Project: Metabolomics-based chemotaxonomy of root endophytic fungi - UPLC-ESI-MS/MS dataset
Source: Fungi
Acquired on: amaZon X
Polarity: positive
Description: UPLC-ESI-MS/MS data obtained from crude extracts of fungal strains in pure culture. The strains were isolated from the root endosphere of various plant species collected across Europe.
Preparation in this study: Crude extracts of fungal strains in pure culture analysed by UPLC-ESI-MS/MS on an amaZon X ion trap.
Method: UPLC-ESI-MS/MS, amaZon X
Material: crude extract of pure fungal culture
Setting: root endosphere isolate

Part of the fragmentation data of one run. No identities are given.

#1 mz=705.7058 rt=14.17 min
423.2360:8 447.2365:19 448.1801:5 463.2398:16 519.3417:7 557.2882:9 558.2897:5 559.3539:16 560.4022:7 575.2924:29 576.3010:10 577.2999:100 578.3040:28 617.3425:30 618.3633:6 687.4281:7 688.4976:6 703.5177:17

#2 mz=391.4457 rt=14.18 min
113.1355:6 149.0024:100 150.0224:11 166.9815:21 260.9226:4 279.0406:27

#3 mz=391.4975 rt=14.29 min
149.0013:100 149.9845:5 166.9790:24 260.0676:3 260.8500:6 279.0767:32

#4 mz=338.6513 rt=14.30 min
123.1237:4 135.1355:7 149.1355:8 156.1803:4 163.1121:13 177.1178:7 184.1304:7 191.1553:11 198.1363:8 226.1178:4 233.2048:9 240.1624:6 268.1993:4 282.2739:7 303.2551:100 304.2449:21 321.2993:97 322.2687:21

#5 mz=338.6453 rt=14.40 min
121.0570:7 123.1146:8 125.1246:8 135.1199:13 137.0899:8 139.1526:6 149.1398:14 151.1280:7 163.0228:9 177.1487:12 181.0866:7 233.2666:6 247.1062:7 268.2394:9 303.2952:100 304.2740:23 321.2641:93 322.3115:25

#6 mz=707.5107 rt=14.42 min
311.0903:22 323.1364:32 353.1978:18 421.1980:19 423.2473:36 435.2068:21 465.2333:17 504.3512:67 519.3519:60 535.3465:24 547.3370:16 559.3554:24 577.2773:100 578.3304:42 663.4818:18 670.3492:19 688.3187:28 689.4645:65

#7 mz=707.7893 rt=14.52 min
375.2425:3 423.2694:4 435.2482:7 447.2331:10 559.2883:28 560.3043:9 577.2961:100 578.3185:34 579.3123:3 689.4428:5

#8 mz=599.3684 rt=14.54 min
285.0241:36 296.0986:48 297.1622:50 298.0974:32 299.1501:23 371.1867:25 432.1950:100 433.1840:28 453.2965:24 553.3657:31 555.2382:44 561.3580:52 579.3437:56 580.4913:35 581.2802:45 582.3118:66 582.7808:28 583.4612:33

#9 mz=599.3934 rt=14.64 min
297.2275:16 400.3289:20 415.1429:18 418.3172:30 419.2884:41 425.2947:16 432.1921:44 433.2335:33 436.3376:47 455.3404:19 467.2008:15 475.1447:19 554.4332:18 555.2657:65 580.3104:100 581.3413:53 582.4849:19 597.2090:22

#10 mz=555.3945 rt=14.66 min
271.2614:17 296.2651:20 317.1692:22 327.1469:27 361.1566:14 371.1936:24 441.1790:17 467.3704:21 509.3348:18 511.2741:100 512.3007:31 520.3662:15 535.2771:26 536.4977:34 537.2413:61 538.3342:21 539.3428:16 550.5223:21

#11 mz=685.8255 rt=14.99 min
388.0353:23 393.1786:18 428.2097:27 479.0842:38 491.1157:38 515.3433:41 529.1157:47 529.4658:24 559.3967:23 599.2001:100 622.7417:23 625.3663:26 627.3246:25 641.1158:29 641.3381:39 666.3659:19 667.5001:63 683.1551:31

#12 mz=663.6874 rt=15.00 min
336.1288:4 495.2228:26 496.2504:18 497.2023:4 549.3202:6 551.3005:81 552.3040:34 553.1205:5 607.3195:100 608.3295:20 609.3817:5
